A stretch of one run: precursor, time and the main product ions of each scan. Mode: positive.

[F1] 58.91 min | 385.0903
peakList <- data.frame(moz = c(73.0520, 91.0120, 99.0591, 149.0410, 159.8671, 167.0121, 172.0661, 216.1030, 221.1060, 225.0090, 226.9731, 239.0181, 244.0591, 281.0471, 295.1021, 299.0520, 313.0010),
  intensity = c(14, 12, 17, 16, 4, 13, 3, 3, 39, 100, 15, 45, 6, 5, 15, 24, 4))

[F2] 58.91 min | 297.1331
peakList <- data.frame(moz = c(56.9370, 69.0600, 71.0880, 73.0610, 75.0060, 81.0200, 83.0000, 85.0590, 91.1171, 93.0701, 97.1230, 121.1070, 135.1390, 225.0690, 226.1330, 227.0811, 228.8561, 229.2451, 279.1271, 281.1400, 282.7840, 283.1320),
  intensity = c(18, 11, 5, 25, 6, 21, 7, 8, 19, 6, 5, 8, 5, 54, 14, 100, 8, 5, 6, 12, 13, 10))

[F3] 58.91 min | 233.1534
peakList <- data.frame(moz = c(42.9150, 56.9600, 59.0191, 68.9590, 80.9800, 84.8820, 92.8940, 105.0820, 109.0240, 119.0570, 130.9950, 135.0340, 149.1191, 150.8450, 158.9930, 162.9940, 173.1121, 177.0640, 187.0480, 202.8600, 214.8980, 215.2760),
  intensity = c(33, 100, 66, 36, 37, 32, 35, 46, 44, 55, 30, 46, 39, 47, 63, 69, 52, 44, 53, 31, 58, 66))

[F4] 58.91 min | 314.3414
peakList <- data.frame(moz = c(54.9190, 56.9721, 79.0400, 81.0230, 91.0701, 92.0480, 97.0940, 99.0780, 100.0340, 109.1150, 124.9471, 149.0010, 150.0070, 153.0940, 225.0630, 225.9671),
  intensity = c(82, 6, 4, 47, 100, 56, 2, 11, 2, 2, 3, 42, 34, 5, 92, 3))

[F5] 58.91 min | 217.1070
peakList <- data.frame(moz = c(77.0431, 80.9370, 94.9790, 105.0141, 107.0890, 121.1180, 140.9641, 161.0960, 177.0160, 201.0760, 203.1241),
  intensity = c(15, 3, 100, 17, 3, 4, 35, 4, 3, 3, 3))

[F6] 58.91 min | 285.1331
peakList <- data.frame(moz = c(54.9920, 56.9631, 63.0040, 84.9911, 87.9990, 88.9460, 99.0210, 142.0430, 143.0371, 144.0770, 159.9760, 161.0170, 169.9130, 172.1470, 188.0040, 215.9010, 233.9300, 243.7970, 244.1250, 267.0280, 268.9570, 270.7530),
  intensity = c(42, 67, 16, 19, 72, 29, 87, 82, 63, 85, 100, 28, 24, 15, 20, 34, 23, 15, 18, 18, 41, 17))

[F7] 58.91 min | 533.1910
peakList <- data.frame(moz = c(73.1040, 132.9650, 149.0371, 149.9900, 167.0160, 168.0760, 221.0200, 221.9830, 225.0141, 225.9221, 238.7390, 239.0970, 240.0680, 294.9091, 295.9901, 298.7770, 299.1230, 299.8580, 300.1690, 314.0620, 393.4730, 449.2510),
  intensity = c(16, 19, 49, 23, 60, 31, 92, 62, 100, 42, 18, 50, 100, 14, 21, 24, 22, 40, 35, 16, 15, 23))

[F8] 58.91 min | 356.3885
peakList <- data.frame(moz = c(57.0520, 71.0740, 73.0370, 74.0480, 85.0850, 86.9730, 91.0290, 92.0531, 94.9051, 161.0541, 177.1340, 197.0730, 249.1831, 253.1980, 268.8241, 269.9380, 278.1181, 285.1651, 285.9480, 291.9680, 298.7150, 304.0090),
  intensity = c(50, 19, 67, 31, 10, 11, 78, 27, 11, 19, 13, 19, 38, 18, 8, 18, 14, 14, 100, 9, 8, 10))

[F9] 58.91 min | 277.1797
peakList <- data.frame(moz = c(57.0471, 58.0670, 69.0740, 88.9320, 117.0881, 133.9970, 135.1380, 143.9380, 151.1130, 158.0040, 159.8780, 173.2000, 173.9771, 183.0550, 183.9660, 190.9990, 208.8591, 216.8310, 222.0070, 236.1531, 259.9070, 262.2740),
  intensity = c(47, 16, 14, 14, 16, 17, 15, 13, 17, 24, 18, 15, 24, 16, 17, 13, 21, 20, 21, 100, 46, 15))

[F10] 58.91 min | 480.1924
peakList <- data.frame(moz = c(148.9571, 223.0660, 225.2030, 226.1880, 226.9870, 227.9920, 239.8300, 240.2400, 241.0111, 241.9460, 283.0331, 285.0421, 287.8501, 297.1260, 298.3091, 298.8410, 301.1910, 302.9720, 303.3650, 355.2000, 357.0060, 373.1600),
  intensity = c(46, 38, 32, 22, 94, 39, 31, 22, 100, 27, 29, 23, 31, 65, 30, 24, 43, 46, 27, 21, 24, 39))

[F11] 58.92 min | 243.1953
peakList <- data.frame(moz = c(54.9240, 56.9741, 69.0050, 70.9150, 81.0270, 98.9991, 101.9700, 107.1011, 113.0710, 116.9690, 123.0081, 131.1020, 137.8300, 140.9280, 147.0861, 149.1610, 158.8930, 160.9040, 187.1131, 197.1721, 202.0280, 225.1011),
  intensity = c(96, 18, 15, 13, 14, 18, 17, 14, 100, 26, 21, 20, 13, 21, 12, 12, 14, 13, 17, 17, 36, 21))

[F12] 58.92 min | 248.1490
peakList <- data.frame(moz = c(56.0431, 73.9581, 85.0690, 87.9391, 88.8700, 116.0420, 117.0740, 120.0211, 120.9090, 144.9710, 163.2120, 163.9050, 174.0901, 176.0051, 190.0341, 202.1951, 219.8300, 220.1710, 224.0940, 224.7430, 225.0600, 229.9111),
  intensity = c(22, 28, 27, 34, 26, 42, 23, 34, 27, 35, 22, 100, 55, 46, 44, 41, 57, 38, 36, 22, 97, 29))

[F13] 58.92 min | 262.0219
peakList <- data.frame(moz = c(56.9250, 84.9811, 85.9471, 99.0540, 112.9821, 126.0291, 148.9370, 159.8460, 161.8700, 162.8061, 170.1860, 188.0870, 191.1421, 202.1230, 204.1811, 214.0040, 216.0391, 218.1121, 219.1250, 219.9400, 233.0841, 233.9050),
  intensity = c(8, 13, 12, 100, 9, 8, 10, 30, 11, 9, 9, 10, 10, 34, 16, 11, 19, 10, 10, 31, 10, 9))

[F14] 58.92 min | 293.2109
peakList <- data.frame(moz = c(57.0261, 58.9750, 68.9801, 70.9380, 80.9300, 97.0241, 101.0430, 102.1160, 111.0530, 122.9160, 149.0980, 150.8350, 151.9090, 160.9731, 177.0740, 181.0880, 193.1821, 222.1351, 232.8171, 239.1060, 275.1200, 293.2090),
  intensity = c(5, 26, 4, 5, 4, 6, 100, 3, 4, 6, 18, 3, 3, 3, 3, 3, 4, 7, 4, 4, 8, 22))

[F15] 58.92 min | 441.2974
peakList <- data.frame(moz = c(74.0840, 98.9921, 100.1180, 102.0121, 113.1170, 117.0741, 125.0780, 132.9010, 214.9261, 218.1480, 242.2221, 264.2730, 285.2541, 287.2110, 300.9540, 313.1600, 327.8570, 335.3101, 351.9090, 353.0831, 394.1161, 425.3380),
  intensity = c(10, 100, 57, 16, 10, 22, 12, 13, 12, 10, 15, 13, 17, 10, 11, 10, 13, 16, 12, 40, 11, 14))

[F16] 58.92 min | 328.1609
peakList <- data.frame(moz = c(99.0041, 101.0751, 128.9911, 139.0030, 174.9420, 176.8990, 187.0331, 220.9910, 222.1010, 225.8021, 239.1100, 240.1280, 252.9101, 311.2581),
  intensity = c(100, 2, 3, 2, 10, 5, 3, 4, 10, 3, 5, 19, 2, 2))

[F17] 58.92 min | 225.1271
peakList <- data.frame(moz = c(52.9600, 54.9201, 57.0200, 69.0380, 79.0600, 81.0351, 93.0470, 95.0830, 97.0350, 99.0911, 105.0240, 109.0870, 123.0940, 147.0620, 151.0421, 164.9670, 197.1591, 206.9550, 208.8080),
  intensity = c(2, 100, 4, 4, 10, 31, 2, 3, 3, 3, 41, 4, 4, 8, 2, 2, 5, 3, 3))

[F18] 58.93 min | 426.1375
peakList <- data.frame(moz = c(56.9470, 100.8750, 187.2260, 209.9670, 221.9561, 228.9670, 236.0110, 240.8740, 262.0110, 268.0311, 270.7550, 271.0690, 281.1480, 281.7570, 285.1501, 288.9490, 289.8410, 331.6670, 349.0830, 354.0830, 409.0610, 410.9400),
  intensity = c(12, 33, 12, 23, 11, 100, 12, 12, 28, 18, 32, 67, 15, 12, 33, 46, 17, 19, 68, 17, 39, 11))

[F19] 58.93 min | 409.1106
peakList <- data.frame(moz = c(97.0450, 100.9820, 155.0400, 176.9950, 204.8510, 206.8070, 213.8180, 229.0861, 247.2850, 270.9211, 271.7170, 277.8710, 289.2120, 292.8891, 325.1490, 334.8660, 343.1771, 346.7190, 348.9971, 349.3451, 362.7901, 363.9950),
  intensity = c(24, 14, 13, 10, 21, 8, 8, 39, 10, 100, 8, 9, 18, 12, 9, 12, 8, 8, 15, 9, 10, 10))

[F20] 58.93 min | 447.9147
peakList <- data.frame(moz = c(75.0280, 86.1131, 90.9191, 92.1090, 98.9230, 148.9791, 208.9330, 210.9041, 223.1730, 227.1491, 242.0880, 319.0331, 320.7861, 330.1160, 359.0990, 360.1280, 360.9540, 361.9820, 376.0060, 377.1440, 414.9140, 430.8490),
  intensity = c(22, 29, 19, 21, 100, 15, 61, 48, 22, 23, 12, 40, 44, 14, 12, 15, 31, 91, 15, 18, 13, 16))

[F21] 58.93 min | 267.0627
peakList <- data.frame(moz = c(56.9810, 69.0980, 71.0311, 80.9770, 82.9910, 84.9970, 95.1040, 97.0350, 99.0140, 109.0140, 121.1050, 123.1450, 151.0730, 183.0490, 189.0940, 193.0461, 221.0010, 224.9400, 225.9790, 231.1990, 244.0000, 249.1080),
  intensity = c(74, 21, 21, 19, 23, 41, 22, 31, 50, 27, 18, 16, 17, 15, 18, 31, 21, 20, 30, 24, 31, 100))

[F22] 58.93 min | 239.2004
peakList <- data.frame(moz = c(55.0281, 56.9631, 59.0070, 68.9481, 83.1170, 89.0800, 91.0780, 95.0610, 97.0521, 99.0421, 105.1220, 109.0120, 119.0810, 123.0730, 133.0961, 139.0550, 149.1480, 161.1271, 162.9790, 164.9921, 210.8440, 221.0860),
  intensity = c(8, 11, 13, 14, 9, 55, 80, 18, 8, 11, 41, 14, 8, 17, 19, 9, 6, 10, 19, 7, 7, 100))

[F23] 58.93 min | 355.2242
peakList <- data.frame(moz = c(71.0520, 72.9751, 75.0140, 86.9190, 91.0130, 92.9850, 95.0380, 99.0140, 104.9630, 266.8820, 268.9990, 284.9730, 302.8760),
  intensity = c(4, 55, 4, 3, 96, 3, 4, 2, 2, 3, 20, 100, 5))

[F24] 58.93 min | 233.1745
peakList <- data.frame(moz = c(57.0660, 58.8960, 69.0680, 84.9580, 95.1301, 97.1250, 100.0291, 107.0261, 111.0520, 117.0220, 121.0900, 123.0740, 135.0990, 149.0111, 159.0301, 161.0540, 175.1291, 177.0880, 187.0041, 205.0061, 215.1280, 218.9671),
  intensity = c(100, 46, 42, 34, 29, 30, 26, 32, 24, 27, 26, 29, 37, 42, 38, 32, 26, 41, 41, 89, 49, 29))

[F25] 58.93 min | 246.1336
peakList <- data.frame(moz = c(54.9081, 56.9470, 58.9341, 81.0000, 95.0100, 100.0460, 109.0131, 115.0670, 121.0410, 123.1371, 134.9091, 137.0110, 140.0610, 144.9350, 149.1961, 158.9390, 162.8391, 174.9410, 201.2530, 223.9240, 224.2620, 228.9390),
  intensity = c(17, 12, 13, 10, 12, 18, 18, 21, 16, 10, 14, 14, 13, 13, 13, 14, 11, 11, 9, 100, 27, 15))

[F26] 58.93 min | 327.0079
peakList <- data.frame(moz = c(69.0630, 73.0050, 73.9730, 91.0640, 99.0900, 152.9440, 153.9750, 166.1450, 171.0850, 202.0770, 221.0470, 225.0181, 226.8590, 228.9810, 230.1461, 233.9460, 239.0641, 239.9731, 251.9621, 258.0451, 281.9101, 293.2000),
  intensity = c(3, 5, 3, 2, 18, 3, 7, 3, 3, 3, 59, 28, 3, 4, 3, 6, 100, 4, 6, 3, 3, 4))

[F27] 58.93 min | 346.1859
peakList <- data.frame(moz = c(54.9260, 57.0631, 87.0050, 99.0490, 107.9150, 113.8851, 126.9461, 163.8150, 184.1331, 185.0780, 196.9760, 202.1551, 203.9410, 209.2490, 219.1221, 223.2060, 228.1330, 235.1600, 270.2230, 293.2770, 311.3310, 317.9831),
  intensity = c(19, 14, 60, 100, 55, 17, 20, 18, 14, 25, 14, 14, 14, 20, 21, 28, 21, 19, 21, 14, 14, 18))

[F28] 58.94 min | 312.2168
peakList <- data.frame(moz = c(56.9791, 73.9301, 85.0300, 85.8780, 87.9890, 91.0030, 92.0740, 109.0990, 121.0970, 133.0751, 148.9700, 221.0030, 222.1561, 225.0060, 225.9890, 228.0770, 239.0550, 240.0340, 249.0981, 267.0860, 277.3430, 294.1790),
  intensity = c(8, 4, 6, 4, 6, 39, 15, 7, 6, 5, 8, 22, 93, 24, 25, 7, 42, 100, 6, 8, 5, 6))

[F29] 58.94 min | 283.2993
peakList <- data.frame(moz = c(55.9320, 57.0420, 70.0790, 83.0021, 85.1021, 142.1250, 143.0531, 252.0931),
  intensity = c(4, 4, 2, 3, 2, 99, 100, 3))

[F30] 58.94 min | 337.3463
peakList <- data.frame(moz = c(57.0180, 59.0340, 87.0420, 95.0751, 97.1040, 108.9840, 120.0930, 123.0871, 125.0051, 127.9721, 141.1670, 146.9301, 166.9840, 173.0691, 177.0540, 203.1691, 205.1620, 262.9970, 281.1550, 290.9740, 295.1471, 319.2211),
  intensity = c(50, 36, 100, 12, 11, 18, 14, 11, 37, 11, 12, 28, 20, 18, 17, 12, 12, 12, 13, 14, 18, 24))

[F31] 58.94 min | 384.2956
peakList <- data.frame(moz = c(56.9590, 58.9870, 68.9050, 72.9840, 83.1030, 88.0570, 99.0500, 101.0990, 107.9150, 111.0651, 117.1500, 149.0360, 174.9570, 189.1360, 227.2320, 242.7890, 243.1480, 245.2160, 255.8630, 303.7620, 325.2211, 367.3161),
  intensity = c(32, 100, 20, 15, 16, 17, 16, 16, 12, 34, 57, 15, 23, 13, 12, 20, 19, 12, 16, 12, 13, 53))

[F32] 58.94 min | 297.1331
peakList <- data.frame(moz = c(54.9900, 57.0000, 68.9960, 71.0410, 73.0141, 81.0470, 82.9361, 90.9821, 92.9520, 98.9941, 182.0210, 224.9660, 226.0381, 226.8080, 227.1450, 228.0210, 229.9190, 279.8900, 281.2950, 281.9230, 283.8840, 284.2121),
  intensity = c(33, 36, 14, 16, 20, 37, 15, 19, 19, 45, 23, 16, 68, 35, 39, 100, 19, 16, 16, 27, 40, 24))

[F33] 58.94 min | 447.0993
peakList <- data.frame(moz = c(57.0140, 70.9981, 73.0440, 74.9740, 85.0540, 91.0441, 99.0471, 100.1211, 149.0350, 150.8331, 166.9720, 223.0291, 225.0071, 343.0911, 358.8080, 359.2531, 359.8820, 360.9780, 378.9410, 404.8530, 428.9570, 447.0980),
  intensity = c(13, 24, 18, 4, 19, 16, 26, 7, 100, 4, 17, 5, 9, 14, 11, 7, 9, 64, 4, 4, 4, 6))

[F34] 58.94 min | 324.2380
peakList <- data.frame(moz = c(56.9291, 59.0331, 84.9691, 86.9641, 97.0300, 99.0881, 101.0890, 115.1291, 120.9720, 161.1120, 162.9761, 165.9511, 166.8231, 193.1080, 211.9430, 239.0591, 240.1121, 263.1011, 281.7710, 282.1100, 288.9650, 296.3000),
  intensity = c(31, 83, 35, 15, 32, 27, 93, 100, 26, 59, 29, 18, 22, 18, 19, 34, 26, 18, 26, 25, 24, 20))

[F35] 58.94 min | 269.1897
peakList <- data.frame(moz = c(54.8990, 56.9610, 68.9710, 81.0070, 82.9971, 99.0650),
  intensity = c(33, 5, 3, 6, 4, 100))

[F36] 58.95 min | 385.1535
peakList <- data.frame(moz = c(72.9921, 91.0240, 99.0460, 149.0880, 161.9090, 167.0271, 168.8701, 221.0131, 223.1270, 225.0430, 226.0850, 227.1040, 228.9170, 239.0170, 239.9380, 241.0190, 246.1180, 297.1860, 298.0910, 299.0830, 300.3540, 301.0020),
  intensity = c(25, 24, 8, 30, 13, 34, 11, 35, 35, 65, 30, 100, 16, 23, 8, 55, 8, 16, 10, 31, 15, 14))

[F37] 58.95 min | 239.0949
peakList <- data.frame(moz = c(44.9900, 56.9670, 66.9510, 72.9300, 73.9590, 83.0551, 88.0150, 89.9910, 90.9891, 92.0891, 105.9571, 122.0661, 123.0630, 123.9991, 126.1580, 128.1500, 148.9050, 158.1471, 194.1310, 212.1500, 221.8801, 222.1860),
  intensity = c(39, 47, 14, 74, 14, 20, 26, 14, 67, 46, 14, 16, 18, 21, 17, 14, 18, 41, 27, 50, 100, 21))

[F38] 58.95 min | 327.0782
peakList <- data.frame(moz = c(57.0450, 68.9881, 71.0770, 73.0500, 83.0020, 90.9920, 99.0540, 152.9850, 153.9110, 221.1350, 225.0140, 226.8421, 227.2650, 229.0071, 230.0140, 233.9080, 234.2171, 238.1850, 239.0880, 252.0751, 286.0690, 310.3530),
  intensity = c(4, 3, 4, 7, 3, 11, 29, 8, 3, 83, 35, 4, 4, 3, 3, 7, 3, 6, 100, 5, 6, 3))

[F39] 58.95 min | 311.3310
peakList <- data.frame(moz = c(56.9180, 68.9490, 71.0460, 72.9501, 83.0681, 85.0560, 90.9901, 97.0240, 101.0750, 102.0981, 149.0471, 221.0760, 225.0161, 227.0280, 239.0871, 275.1071),
  intensity = c(7, 4, 3, 17, 3, 5, 19, 4, 3, 2, 2, 90, 44, 5, 100, 2))

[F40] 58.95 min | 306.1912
peakList <- data.frame(moz = c(57.0011, 58.9480, 69.0561, 73.0281, 96.9990, 98.9930, 119.1610, 125.0750, 147.9891, 159.9671, 160.9581, 163.8670, 165.0070, 175.9461, 178.9801, 216.0161, 218.0080, 219.1970, 238.1090, 248.2310, 259.9531, 271.3320),
  intensity = c(14, 5, 5, 19, 6, 100, 7, 5, 6, 8, 5, 6, 6, 5, 8, 8, 13, 7, 6, 7, 7, 18))

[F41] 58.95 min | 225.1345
peakList <- data.frame(moz = c(54.9141, 56.9780, 68.9810, 70.9800, 78.9891, 81.0760, 83.0101, 93.0711, 95.0190, 97.0250, 99.0910, 105.0470, 109.0551, 137.0350, 146.9660, 165.0110, 197.1170, 207.0260, 209.0131, 210.8421),
  intensity = c(100, 5, 6, 2, 11, 37, 4, 2, 5, 4, 2, 61, 4, 2, 8, 3, 3, 3, 4, 2))

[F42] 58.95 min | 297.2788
peakList <- data.frame(moz = c(55.0040, 57.0171, 68.9581, 70.9770, 73.0431, 74.9860, 81.0661, 83.0830, 85.0920, 91.0840, 95.0740, 97.0350, 123.0670, 125.1171, 210.9570, 225.0920, 225.9760, 227.0430, 228.9510, 279.0021, 281.0850, 283.0920),
  intensity = c(20, 26, 11, 6, 27, 5, 11, 8, 10, 24, 5, 5, 4, 4, 4, 29, 18, 100, 14, 4, 10, 18))

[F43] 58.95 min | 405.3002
peakList <- data.frame(moz = c(56.9831, 71.0270, 85.0121, 99.0140, 135.0920, 148.9681, 167.9650, 168.9080, 222.0950, 224.1080, 226.1721, 227.0271, 227.8390, 228.1980, 239.1211, 239.7431, 240.1940, 241.0840, 242.1670, 298.1310, 301.9541, 315.9840),
  intensity = c(81, 65, 39, 28, 32, 100, 41, 29, 35, 40, 70, 52, 52, 40, 38, 34, 49, 85, 31, 65, 32, 50))

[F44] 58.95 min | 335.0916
peakList <- data.frame(moz = c(57.0011, 72.0360, 85.0281, 91.0371, 105.1150, 107.1360, 120.9840, 125.0851, 135.0710, 148.9590, 153.0170, 163.0520, 171.1811, 203.9300, 217.1361, 225.0100, 240.7310, 241.0480, 282.0630, 296.2901, 299.3281, 317.0080),
  intensity = c(22, 8, 17, 16, 7, 7, 54, 7, 14, 100, 8, 18, 13, 8, 11, 10, 17, 12, 7, 7, 12, 10))

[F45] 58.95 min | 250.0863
peakList <- data.frame(moz = c(56.9300, 58.9970, 78.9340, 81.0110, 81.9061, 82.9661, 88.0270, 90.8791, 95.1100, 100.9980, 105.0520, 118.1011, 119.0010, 161.0700, 162.1761, 176.1751, 190.1771, 194.2380, 204.1761, 206.1681, 231.9320, 232.2480),
  intensity = c(55, 95, 38, 44, 32, 83, 56, 39, 33, 100, 39, 31, 34, 56, 70, 36, 44, 74, 72, 41, 43, 48))

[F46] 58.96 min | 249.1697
peakList <- data.frame(moz = c(56.9880, 59.0400, 80.9680, 86.0670, 105.0670, 107.0160, 115.0750, 118.0210, 130.9371, 133.1460, 137.0461, 141.0161, 145.1111, 158.8580, 160.1570, 161.0240, 189.1350, 193.1431, 203.1111, 213.1251, 221.9041, 231.0910),
  intensity = c(34, 22, 8, 8, 8, 9, 12, 45, 8, 16, 8, 7, 9, 9, 11, 90, 16, 100, 12, 12, 10, 30))

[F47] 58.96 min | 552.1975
peakList <- data.frame(moz = c(148.9901, 151.0721, 167.0280, 221.0470, 222.0450, 222.9270, 224.9760, 226.1260, 226.9981, 239.0350, 240.0831, 241.0350, 295.0430, 296.1261, 297.1131, 298.7790, 299.2070, 300.0941, 301.0811, 356.9750, 370.0951, 371.0511),
  intensity = c(34, 13, 24, 70, 38, 52, 53, 23, 39, 100, 38, 79, 26, 23, 35, 12, 23, 20, 50, 12, 14, 56))

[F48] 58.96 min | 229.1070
peakList <- data.frame(moz = c(54.9750, 57.0080, 69.0661, 73.0010, 88.0090, 95.1100, 100.1001, 108.1410, 109.1170, 115.0670, 142.0940, 150.9461, 211.0990),
  intensity = c(8, 4, 16, 2, 4, 3, 100, 17, 2, 7, 3, 4, 2))

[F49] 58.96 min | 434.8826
peakList <- data.frame(moz = c(98.9840, 133.9530, 163.9781, 181.2350, 210.9380, 242.0891, 247.2051, 276.7061, 283.7130, 295.3040, 301.7510, 311.8560, 323.8931, 332.0620, 343.2991, 345.2941, 354.0390, 359.8790, 368.7700, 380.0550, 395.1910, 431.7531),
  intensity = c(100, 18, 22, 19, 15, 15, 19, 16, 20, 14, 16, 14, 53, 19, 14, 15, 14, 15, 25, 27, 16, 22))

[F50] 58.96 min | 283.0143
peakList <- data.frame(moz = c(55.9470, 88.0971, 89.0640, 142.0350, 143.0791),
  intensity = c(4, 49, 20, 95, 100))

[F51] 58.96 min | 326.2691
peakList <- data.frame(moz = c(56.9440, 59.0290, 66.9800, 70.9710, 94.9500, 98.9751, 104.9530, 113.0620, 121.1170, 127.0940, 137.1081, 139.0670, 152.0100, 153.0700, 171.0600, 174.9720, 215.1571, 228.0111, 228.9911, 233.0140, 250.9800, 281.0561),
  intensity = c(7, 4, 8, 8, 10, 100, 3, 5, 3, 3, 4, 3, 5, 9, 5, 17, 4, 4, 9, 22, 16, 4))

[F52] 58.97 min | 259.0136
peakList <- data.frame(moz = c(54.9280, 56.9450, 69.0321, 70.9811, 83.0780, 100.9540, 105.0191, 111.0680, 128.9640, 149.1030, 156.9740, 158.9680, 160.8981, 166.8580, 175.1730, 185.0691, 203.0270, 213.0840, 215.0401, 216.9921, 231.1081, 241.0741),
  intensity = c(71, 78, 33, 36, 55, 100, 40, 94, 74, 42, 38, 56, 37, 36, 73, 37, 36, 73, 62, 44, 50, 48))

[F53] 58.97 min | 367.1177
peakList <- data.frame(moz = c(56.9340, 58.9600, 81.0761, 82.9181, 84.9620, 91.0940, 110.9250, 147.0581, 162.9230, 167.0551, 196.9201, 225.7670, 226.0760, 242.7271, 243.7440, 244.1050, 250.9600, 261.9450, 284.9401, 302.3000, 307.2650, 349.0161),
  intensity = c(35, 41, 18, 8, 25, 12, 9, 9, 8, 15, 8, 31, 22, 8, 8, 100, 9, 11, 16, 11, 9, 9))

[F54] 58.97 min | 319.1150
peakList <- data.frame(moz = c(55.0500, 57.0650, 70.9410, 95.0480, 97.0920, 98.9890, 108.9180, 113.0910, 121.0381, 173.0301, 175.0150, 199.1211, 200.9610, 220.0990, 224.8820, 231.1390, 233.0211, 241.1150, 256.1760, 257.2810, 291.0220, 301.0340),
  intensity = c(8, 7, 5, 6, 6, 100, 10, 9, 35, 8, 6, 6, 8, 7, 11, 6, 8, 15, 6, 5, 10, 6))

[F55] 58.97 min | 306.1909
peakList <- data.frame(moz = c(56.9091, 58.9890, 70.9501, 81.0680, 90.8940, 95.0440, 96.9960, 99.0301, 99.9760, 110.9110, 121.0240, 123.0140, 135.1361, 149.0800, 163.0900, 188.9310, 201.0010, 213.0460, 216.9991, 229.1500, 249.1600, 289.1280),
  intensity = c(12, 9, 10, 9, 15, 11, 5, 13, 6, 6, 100, 9, 13, 11, 9, 6, 8, 19, 7, 8, 7, 16))

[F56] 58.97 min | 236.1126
peakList <- data.frame(moz = c(44.9041, 55.9160, 56.9920, 58.0551, 77.0270, 95.0311, 101.0561, 104.0530, 105.0340, 120.8971, 133.0110, 135.0510, 140.9781, 148.1400, 171.0760, 177.0130, 179.0521, 180.0840, 217.7500, 218.2600, 218.9601, 220.2020),
  intensity = c(6, 7, 48, 15, 8, 37, 4, 15, 11, 2, 11, 2, 30, 3, 4, 4, 15, 31, 3, 5, 100, 3))

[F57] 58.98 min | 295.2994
peakList <- data.frame(moz = c(91.0290, 225.1391, 226.9900),
  intensity = c(20, 100, 14))

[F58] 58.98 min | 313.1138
peakList <- data.frame(moz = c(54.9101, 56.9681, 81.0151, 91.1171, 92.0540, 99.1370, 148.9760, 149.9140, 225.0910, 225.9800),
  intensity = c(30, 3, 20, 100, 59, 5, 39, 27, 40, 2))

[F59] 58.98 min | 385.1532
peakList <- data.frame(moz = c(71.0140, 90.9500, 101.0540, 110.9900, 129.0551, 146.9280, 168.0131, 221.0601, 223.1011, 224.1210, 225.1160, 225.9600, 227.0941, 227.9991, 239.0400, 241.0250, 285.0911, 298.0871, 298.9671, 299.9661, 302.1740, 355.0390),
  intensity = c(7, 15, 19, 11, 66, 100, 5, 5, 7, 5, 7, 19, 12, 14, 4, 6, 5, 5, 7, 9, 7, 10))

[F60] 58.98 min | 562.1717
peakList <- data.frame(moz = c(84.0770, 108.1011, 120.1030, 134.1530, 145.0111, 188.9980, 201.1260, 268.9110, 301.2080, 328.8710, 355.1450, 406.9410, 415.3820, 428.4740, 431.0710, 450.9350, 477.1150, 488.4210, 488.7701, 498.5950, 502.6851, 519.8120),
  intensity = c(21, 18, 26, 17, 27, 18, 19, 100, 19, 48, 20, 26, 23, 19, 17, 19, 25, 18, 18, 22, 41, 19))

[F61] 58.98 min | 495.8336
peakList <- data.frame(moz = c(238.2710, 277.0870, 293.1910, 320.0420, 320.7440, 324.0150, 355.8510, 362.4001, 362.7240, 380.9560, 407.1410, 408.6901, 422.0040, 425.3140, 425.8121, 444.5390, 451.3830, 459.2910, 469.2550, 476.7940, 477.9751, 479.1031),
  intensity = c(54, 70, 33, 33, 79, 29, 51, 72, 54, 31, 56, 30, 39, 46, 35, 46, 70, 39, 48, 33, 31, 100))

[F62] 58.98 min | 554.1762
peakList <- data.frame(moz = c(149.0900, 221.1121, 221.9671, 223.1980, 224.0150, 225.1300, 226.9770, 227.9771, 238.9910, 240.0621, 241.1030, 284.8270, 297.2000, 299.0840, 300.8750, 301.1760, 354.9400, 355.3360, 356.9640, 357.7391, 371.0860, 395.0780),
  intensity = c(19, 19, 19, 51, 16, 41, 28, 15, 20, 33, 100, 13, 21, 15, 25, 19, 32, 28, 16, 17, 37, 14))

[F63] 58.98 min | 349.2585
peakList <- data.frame(moz = c(56.9650, 58.9110, 85.0550, 98.9051, 99.9170, 109.1111, 114.9550, 119.0620, 120.1450, 137.0860, 147.1481, 148.9670, 157.0140, 189.0421, 223.8780, 227.9720, 229.0270, 279.1560, 307.1930, 321.0701, 331.0770, 331.7480),
  intensity = c(35, 7, 6, 8, 7, 6, 7, 8, 5, 7, 100, 22, 8, 5, 5, 6, 22, 5, 7, 9, 22, 5))

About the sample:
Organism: Homo sapiens
Instrument: Orbitrap Eclipse
Preparation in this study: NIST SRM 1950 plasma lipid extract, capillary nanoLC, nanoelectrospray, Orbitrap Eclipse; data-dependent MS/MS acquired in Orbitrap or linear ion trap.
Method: MS/MS in quadrupole linear ion trap
Material: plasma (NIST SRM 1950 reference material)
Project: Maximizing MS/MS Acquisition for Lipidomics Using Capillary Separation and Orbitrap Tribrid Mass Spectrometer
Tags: lipidomics, nanoLC, tribrid instrument
Accession: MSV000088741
